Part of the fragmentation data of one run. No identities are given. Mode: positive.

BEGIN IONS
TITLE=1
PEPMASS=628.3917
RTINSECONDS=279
85.0944 26
87.0381 16
89.0534 71
127.1432 15
133.0820 100
144.0743 28
165.0880 20
166.0874 52
177.1098 59
188.1007 42
210.1152 38
221.1364 22
232.1288 34
247.2055 35
254.1408 38
276.1552 27
289.1889 27
291.2319 56
311.2013 33
333.2151 30
355.2263 18
407.2038 25
451.2317 26
495.2554 18
565.3228 26
565.8206 15
625.3581 27
628.3922 40
END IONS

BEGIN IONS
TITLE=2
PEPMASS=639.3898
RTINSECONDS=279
87.0380 2
89.0533 5
121.0601 2
124.0764 1
131.0654 2
133.0822 10
144.0744 1
155.0967 1
165.0888 2
166.0855 1
175.0939 2
177.1095 7
199.1235 3
209.1144 1
221.1364 5
227.2005 2
243.1499 2
247.2037 3
265.1631 2
291.2318 4
335.2556 1
606.3782 2
606.8842 1
628.3889 1
636.3746 3
636.9031 6
637.4040 4
639.3820 100
END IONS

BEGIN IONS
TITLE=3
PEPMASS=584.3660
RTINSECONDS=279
85.0954 40
89.0539 73
121.0611 24
127.1437 19
133.0818 100
144.0727 33
165.0865 24
166.0880 53
177.1095 59
188.1014 52
210.1154 42
221.1354 19
232.1283 35
247.2047 40
254.1412 33
289.1899 17
291.2318 47
311.2028 25
333.2130 24
355.2315 15
363.1748 15
407.2041 33
451.2300 45
495.2555 26
521.2968 26
521.8003 17
581.3314 27
584.3619 32
END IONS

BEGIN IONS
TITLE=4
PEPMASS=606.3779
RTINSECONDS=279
85.0942 24
87.0375 15
89.0537 90
121.0594 19
133.0820 100
144.0736 27
165.0877 24
166.0878 66
177.1098 59
188.0993 37
210.1166 34
221.1355 30
232.1287 52
247.2061 41
254.1410 28
276.1553 23
289.1858 18
291.2319 52
311.2005 25
333.2154 15
407.2037 40
451.2309 32
495.2542 27
543.3058 27
543.8109 14
603.3492 45
603.8463 20
606.3762 45
END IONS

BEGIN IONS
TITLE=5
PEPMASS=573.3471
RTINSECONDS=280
85.0950 2
87.0382 1
89.0535 7
102.0619 1
121.0607 3
124.0755 1
127.1440 2
133.0820 12
146.0903 2
155.0951 4
165.0874 4
177.1098 11
199.1236 4
209.1144 1
221.1375 6
243.1504 3
247.2046 3
265.1632 1
291.2316 4
292.2359 1
540.3405 1
540.8436 1
562.3520 2
562.8519 1
570.3364 4
570.8593 5
571.3663 3
573.3433 100
END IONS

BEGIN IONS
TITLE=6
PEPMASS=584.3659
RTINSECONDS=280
85.0950 32
89.0535 70
121.0611 16
133.0819 100
144.0741 46
165.0872 28
166.0867 52
177.1101 79
188.1002 50
209.1157 17
210.1143 33
221.1363 31
232.1270 31
247.2026 32
254.1413 32
289.1887 15
291.2296 56
298.1684 17
311.2044 25
333.2152 22
407.2022 38
451.2303 41
495.2565 37
521.2973 24
581.3335 49
581.8337 26
582.3313 24
584.3613 31
END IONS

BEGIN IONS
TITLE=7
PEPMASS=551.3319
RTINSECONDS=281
85.0953 2
87.0383 2
89.0540 6
102.0619 1
121.0604 3
124.0765 2
127.1447 2
131.0661 2
133.0820 11
155.0961 3
165.0886 3
166.0877 2
177.1095 9
199.1227 5
209.1149 2
210.1180 2
221.1368 5
227.1992 11
243.1508 2
247.2048 2
265.1649 2
291.2323 3
540.3380 2
540.8422 1
548.3223 4
548.8439 3
549.3539 3
551.3299 100
END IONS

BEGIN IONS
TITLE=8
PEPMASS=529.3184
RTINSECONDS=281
85.0946 2
89.0544 7
121.0601 4
124.0749 2
127.1452 1
131.0667 1
133.0816 10
146.0915 1
155.0949 4
165.0883 2
177.1093 7
183.1722 2
199.1237 3
209.1160 2
210.1123 1
221.1382 3
227.1972 4
243.1503 1
247.2041 3
291.2319 3
455.2526 1
455.7612 1
518.8291 1
526.3074 4
526.6394 1
526.8090 3
527.3330 2
529.3171 100
END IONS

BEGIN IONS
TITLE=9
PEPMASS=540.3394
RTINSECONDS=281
85.0946 39
87.0389 18
89.0541 80
121.0614 18
127.1460 16
133.0820 100
144.0716 24
147.0772 14
165.0866 33
166.0874 44
177.1093 63
188.1011 34
199.1230 14
210.1156 32
221.1373 25
232.1295 17
247.2040 27
254.1428 22
291.2328 36
333.2162 14
407.2048 17
451.2300 21
452.2375 15
477.2693 24
495.2526 17
537.3112 22
537.8058 16
540.3360 27
END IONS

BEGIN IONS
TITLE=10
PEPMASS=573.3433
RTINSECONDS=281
85.0950 2
89.0535 4
121.0595 2
124.0762 1
127.1440 1
133.0816 8
144.0736 1
155.0965 4
165.0884 3
166.0878 2
177.1097 6
188.1014 2
199.1230 2
209.1150 1
221.1357 5
227.2003 5
243.1464 1
247.2058 2
291.2318 3
562.3516 1
562.8517 1
570.3339 4
570.4196 2
570.6686 3
570.8528 3
571.0016 3
571.3549 4
573.3435 100
END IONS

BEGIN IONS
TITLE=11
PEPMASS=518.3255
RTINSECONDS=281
85.0952 42
89.0533 88
121.0593 27
127.1449 38
133.0819 100
144.0734 39
165.0885 30
166.0880 56
177.1097 68
188.1008 36
210.1141 38
221.1346 29
226.1171 17
232.1291 39
243.1487 20
247.1996 25
254.1406 19
276.1576 20
289.1875 18
291.2327 45
311.1968 18
407.2030 42
451.2318 25
455.2585 24
515.1672 18
515.2990 37
515.3674 39
516.3745 16
END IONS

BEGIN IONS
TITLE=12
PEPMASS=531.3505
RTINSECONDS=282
89.0534 2
121.0600 1
133.0826 5
155.0948 1
165.0878 2
177.1093 3
221.1368 2
247.2059 1
451.3625 1
529.3172 55
529.8187 29
531.3506 100
END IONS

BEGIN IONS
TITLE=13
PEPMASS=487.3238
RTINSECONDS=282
89.0534 1
102.0609 1
121.0603 1
133.0815 2
155.0945 1
165.0869 1
177.1086 2
199.1238 1
291.2305 1
407.3318 1
485.2909 24
485.7923 15
487.3246 100
END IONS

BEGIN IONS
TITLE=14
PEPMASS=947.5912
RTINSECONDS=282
133.0827 1
861.4844 1
943.6396 2
944.6396 1
945.5817 1
947.5908 100
END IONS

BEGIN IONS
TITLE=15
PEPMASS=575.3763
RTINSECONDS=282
89.0547 2
124.0752 2
133.0821 7
165.0885 2
177.1093 3
573.3431 100
573.8446 56
575.3768 73
END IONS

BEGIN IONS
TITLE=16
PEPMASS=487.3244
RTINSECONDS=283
85.0952 1
89.0535 1
121.0617 1
133.0823 1
177.1094 1
287.1418 1
407.3381 1
485.2917 18
485.7925 8
487.3241 100
END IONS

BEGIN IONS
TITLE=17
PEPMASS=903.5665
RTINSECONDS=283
89.0549 1
131.0585 1
177.1080 1
255.2311 1
543.2844 1
575.2697 1
817.4432 1
869.4050 1
888.4313 1
899.6157 3
900.6290 2
901.5267 1
903.5643 100
END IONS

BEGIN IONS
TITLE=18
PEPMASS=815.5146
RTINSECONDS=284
89.0541 1
133.0831 1
255.2282 1
811.5414 1
812.5521 1
813.5076 1
815.5128 100
END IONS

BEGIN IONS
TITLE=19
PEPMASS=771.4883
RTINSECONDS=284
133.0812 1
177.1107 1
767.4992 1
767.5401 1
768.4756 1
768.5331 1
768.9803 1
769.3561 1
769.4736 1
771.4863 100
END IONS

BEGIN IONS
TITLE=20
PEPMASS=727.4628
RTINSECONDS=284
133.0814 1
177.1074 1
375.2032 1
724.5061 1
725.4357 1
727.4601 100
END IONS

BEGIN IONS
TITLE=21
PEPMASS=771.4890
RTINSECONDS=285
89.0556 1
133.0796 1
166.0861 1
177.1113 1
685.3752 1
767.4787 1
767.5312 1
768.4982 1
769.3550 2
769.4565 1
771.4864 100
END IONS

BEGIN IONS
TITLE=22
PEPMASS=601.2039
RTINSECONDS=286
85.0930 1
87.0367 1
89.0551 2
133.0815 2
155.0935 1
177.1104 2
221.1365 1
233.0764 4
243.1489 1
261.2268 1
305.2500 1
309.0824 1
331.2083 1
381.0946 7
382.0968 1
479.1688 2
480.1649 1
518.3727 1
583.4517 1
591.3796 1
591.8677 1
592.3792 1
597.3837 1
598.3910 4
599.3810 1
601.2039 100
END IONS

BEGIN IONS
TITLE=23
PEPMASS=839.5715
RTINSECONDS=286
87.0362 1
133.0789 1
134.0852 1
291.2306 1
738.4889 1
835.4986 1
835.6125 2
836.4936 2
836.6201 1
836.9910 1
837.5542 14
837.9938 1
839.5690 100
END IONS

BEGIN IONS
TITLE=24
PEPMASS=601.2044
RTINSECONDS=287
85.0946 1
125.0931 1
133.0839 2
134.0829 1
144.0741 1
166.0869 1
177.1113 2
188.1016 1
199.1267 1
209.1178 1
233.0761 4
305.2517 1
309.0928 1
381.0927 7
382.0962 2
479.1667 4
480.1718 2
591.3721 1
598.3857 2
598.4695 1
599.3574 1
599.4051 1
599.4407 1
601.2046 100
END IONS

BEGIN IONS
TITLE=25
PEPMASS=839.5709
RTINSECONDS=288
835.6185 2
836.6259 1
837.5507 3
839.5694 100
END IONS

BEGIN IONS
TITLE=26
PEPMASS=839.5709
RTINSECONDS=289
835.6151 1
836.6244 1
837.5500 2
837.6147 1
839.5693 100
END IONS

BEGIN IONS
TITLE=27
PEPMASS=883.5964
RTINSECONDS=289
131.0668 1
879.6359 2
880.6364 1
881.5792 1
883.5966 100
END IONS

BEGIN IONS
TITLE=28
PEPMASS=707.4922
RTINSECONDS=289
705.4769 5
707.4917 100
END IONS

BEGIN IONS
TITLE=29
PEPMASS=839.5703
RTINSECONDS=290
835.6165 2
836.6216 1
837.5540 2
839.5695 100
END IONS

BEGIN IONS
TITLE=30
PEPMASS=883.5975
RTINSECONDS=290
879.6416 2
880.6401 1
881.5840 1
883.5952 100
END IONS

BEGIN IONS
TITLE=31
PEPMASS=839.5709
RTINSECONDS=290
818.5923 1
835.6182 2
836.6211 1
837.5515 3
839.5693 100
END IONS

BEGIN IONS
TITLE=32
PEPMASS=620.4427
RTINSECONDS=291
540.0076 2
617.4260 6
618.4289 3
620.4427 100
END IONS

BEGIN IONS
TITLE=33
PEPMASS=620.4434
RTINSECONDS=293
619.4399 100
620.4433 34
END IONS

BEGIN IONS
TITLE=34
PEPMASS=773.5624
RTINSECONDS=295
85.0953 5
87.0378 3
89.0539 28
113.1280 6
117.0867 8
127.1451 3
131.0666 3
133.0819 64
134.0853 4
161.1153 6
175.0945 5
177.1095 47
183.2077 14
184.2090 4
221.1369 19
227.2334 6
265.1644 12
271.2611 17
272.2640 3
309.1907 8
315.2888 13
316.2943 5
353.2180 6
397.2415 5
485.2966 4
591.3588 11
592.3660 6
773.5622 100
END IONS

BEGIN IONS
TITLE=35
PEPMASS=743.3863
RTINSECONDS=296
89.0536 1
133.0826 4
177.1096 3
183.2097 1
271.2617 1
315.2886 1
318.2047 1
389.1711 1
445.2332 44
446.2352 6
503.3070 1
685.5103 17
686.5161 5
729.5369 1
740.4278 1
743.3864 100
END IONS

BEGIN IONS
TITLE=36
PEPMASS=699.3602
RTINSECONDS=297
89.0530 1
133.0826 3
177.1096 4
183.2086 1
221.1376 1
227.2383 1
265.1647 1
271.2609 1
315.2868 1
459.2806 1
641.4844 11
642.4869 3
643.4903 1
685.5046 1
696.4144 1
699.3608 100
END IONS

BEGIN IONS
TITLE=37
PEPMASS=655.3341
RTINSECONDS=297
85.0949 1
89.0536 2
133.0812 4
177.1090 1
183.2083 1
221.1363 1
271.2648 1
315.2901 1
415.2555 1
597.4581 9
598.4592 2
641.4841 2
655.3337 100
END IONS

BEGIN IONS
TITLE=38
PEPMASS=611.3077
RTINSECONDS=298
89.0537 1
133.0817 3
177.1100 2
183.2065 1
221.1362 1
271.2622 1
315.2904 1
371.2278 1
415.2544 1
553.4317 10
554.4379 2
597.4573 3
598.4594 1
611.3075 100
END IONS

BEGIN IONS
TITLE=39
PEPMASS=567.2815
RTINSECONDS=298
89.0533 1
133.0813 3
177.1096 2
183.2079 1
271.2617 1
327.2017 2
371.2286 1
384.3351 1
509.4056 5
510.4113 1
553.4300 3
554.4290 1
567.2812 100
END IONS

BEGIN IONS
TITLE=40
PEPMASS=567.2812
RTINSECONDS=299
89.0537 1
133.0816 3
177.1095 2
183.2082 1
221.1335 1
227.2364 1
283.1744 1
315.2876 1
327.2003 3
371.2283 1
384.3321 1
509.4055 10
510.4089 2
553.4324 4
554.4341 1
567.2815 100
END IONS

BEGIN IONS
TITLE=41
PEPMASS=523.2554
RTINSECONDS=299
89.0537 3
127.1449 1
133.0824 7
177.1094 3
183.2072 2
195.1194 1
221.1368 1
227.2379 1
271.2643 1
283.1737 3
315.2860 1
327.2008 3
465.3791 10
466.3853 1
509.4051 8
510.4093 2
523.2559 100
END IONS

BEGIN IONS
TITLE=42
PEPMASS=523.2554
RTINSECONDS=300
85.0946 1
89.0533 5
99.1132 1
113.1277 1
117.0856 1
133.0821 8
177.1101 5
183.2072 3
195.1221 1
221.1360 2
239.1449 1
271.2623 3
272.2672 1
283.1744 6
315.2882 1
327.2001 3
443.3371 1
465.3785 19
466.3828 3
505.3499 1
509.4059 13
510.4063 2
521.3514 1
523.2548 100
END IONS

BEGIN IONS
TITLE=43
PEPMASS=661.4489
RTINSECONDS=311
658.4222 1
658.4737 1
658.5134 1
659.4191 1
659.4609 2
661.4495 100
END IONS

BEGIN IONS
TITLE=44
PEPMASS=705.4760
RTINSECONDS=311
365.1365 2
702.4327 1
702.4688 1
703.3993 1
703.4839 3
705.4763 100
END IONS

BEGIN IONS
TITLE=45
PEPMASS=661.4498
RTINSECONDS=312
659.4577 2
661.4493 100
END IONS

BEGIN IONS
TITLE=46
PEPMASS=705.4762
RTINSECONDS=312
89.0571 1
365.1365 1
702.4468 1
703.4764 3
705.4755 100
END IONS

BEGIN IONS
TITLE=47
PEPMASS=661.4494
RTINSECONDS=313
658.4294 1
659.4646 2
661.4497 100
END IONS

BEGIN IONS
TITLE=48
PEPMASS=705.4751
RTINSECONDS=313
365.1355 1
703.4693 2
705.4760 100
END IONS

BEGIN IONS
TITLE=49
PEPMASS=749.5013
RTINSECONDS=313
133.0818 1
188.1011 1
747.4760 1
747.8074 1
749.5016 100
END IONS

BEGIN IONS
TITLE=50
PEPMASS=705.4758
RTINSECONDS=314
702.4594 1
703.4843 1
705.4761 100
END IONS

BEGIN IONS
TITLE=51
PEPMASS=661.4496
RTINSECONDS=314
659.4199 1
659.4647 1
661.4496 100
END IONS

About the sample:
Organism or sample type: Homo sapiens
Acquired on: maXis
Material: skin
Clinical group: healthy
Dataset: DrugMetabolism
